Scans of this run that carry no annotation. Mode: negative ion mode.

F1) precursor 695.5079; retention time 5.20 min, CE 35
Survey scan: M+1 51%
521.4246 100
372.0990 86
358.8947 95
305.1383 79
157.8542 90
125.1496 90
81.0474 87

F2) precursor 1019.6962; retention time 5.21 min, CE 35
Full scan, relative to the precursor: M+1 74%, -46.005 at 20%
968.9035 73
810.1613 64
672.9807 64
670.5505 68
625.1191 63
575.2764 63
520.7020 58
373.8641 68
373.1639 61
333.6547 60
295.2278 66
281.2477 100
256.9834 59
195.9021 52
135.0105 45
120.0001 44
112.0426 38
110.0613 46
99.9259 45

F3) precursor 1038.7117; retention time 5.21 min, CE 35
1003.7137 51
959.6872 100
915.6625 82
908.8723 12
897.6509 16
662.8215 15
510.4387 10
496.2521 12
495.2431 49
430.7408 11
324.3107 12
246.1660 9
178.9933 9
151.8358 10
119.9740 7

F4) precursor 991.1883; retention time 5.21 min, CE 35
961.3107 100
830.1355 94
805.6124 97
550.2695 92
548.6249 96
462.1908 94
396.9226 78
359.2466 81

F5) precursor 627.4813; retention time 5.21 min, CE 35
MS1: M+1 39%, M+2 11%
277.2881 13
173.4049 100
147.3640 12
147.3379 15
147.3283 28
147.3194 38
147.3086 54
147.2992 25
147.2906 25
147.2832 12
103.6813 13
82.8570 13
81.0486 12
80.9419 13
79.4440 11
78.7160 11

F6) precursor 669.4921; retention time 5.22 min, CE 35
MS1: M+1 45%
419.9110 70
417.3634 75
281.2471 100
273.0254 83
212.0966 71
161.9183 61
152.0934 64
136.9539 79
128.9478 71
111.9626 76

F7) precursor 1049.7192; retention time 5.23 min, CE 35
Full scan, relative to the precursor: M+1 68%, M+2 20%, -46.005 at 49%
1003.7134 41
959.6874 100
941.6771 11
915.6609 94
897.6577 6
616.9774 5
496.2482 6
495.2428 39
480.2546 6
451.2294 17
368.1906 9
345.9989 4
330.6506 4
213.0200 4
186.1244 5
152.9092 4

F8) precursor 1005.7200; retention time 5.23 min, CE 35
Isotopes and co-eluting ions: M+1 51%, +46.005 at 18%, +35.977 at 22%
551.4567 65
456.0171 54
350.7276 62
293.2099 100
281.2465 79
279.2310 70
253.1961 59
136.8742 41
114.9445 41

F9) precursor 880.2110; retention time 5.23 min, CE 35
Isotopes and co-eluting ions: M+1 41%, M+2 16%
833.5792 49
706.6176 27
645.2075 27
377.9473 21
313.0766 22
239.0582 30
225.0237 40
224.0273 48
223.0269 100
222.1165 21
165.0399 72
128.0709 15
119.8748 18
114.9196 16
113.8649 15
107.0989 14
91.0214 49

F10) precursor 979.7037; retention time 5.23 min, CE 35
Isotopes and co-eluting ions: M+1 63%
738.6469 52
428.1091 52
276.9234 46
255.2312 90
253.2160 100
202.1395 47
200.8669 51
158.9734 41
134.8951 40
124.1029 35
106.1343 30
99.8509 25

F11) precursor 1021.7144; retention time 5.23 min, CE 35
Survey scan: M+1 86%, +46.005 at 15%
720.4751 59
567.5512 66
514.9976 59
435.3827 63
363.9792 49
293.2104 62
281.2472 100
279.2323 77
150.0378 45
126.0844 34
106.9277 32
105.9501 26
104.9894 28
104.9283 28
102.9024 31

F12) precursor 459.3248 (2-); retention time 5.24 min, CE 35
901.0456 10
628.3783 8
459.3245 100
436.3732 8
413.2358 9
381.8598 9
345.9648 8
325.0422 8
322.9022 12
307.7479 9
304.7891 7
292.0740 7
254.9147 15
228.8799 8
221.1950 7
205.0537 8
186.9284 12
173.4121 19
173.4030 83
158.9747 7
153.3316 8
135.5417 6
127.2099 5
120.8161 7
114.5970 5
109.2250 5
99.6268 4
98.6515 5
93.6794 4

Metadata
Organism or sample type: Homo sapiens
Acquired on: Obitrap ID-X Tribrid
Material: tibial bone
Method: HILIC, negative ESI, metabolomics
Clinical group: deceased body donor
Time: 2-10 days (fresh, pre-placement)
Decomposition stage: Fresh
Dataset: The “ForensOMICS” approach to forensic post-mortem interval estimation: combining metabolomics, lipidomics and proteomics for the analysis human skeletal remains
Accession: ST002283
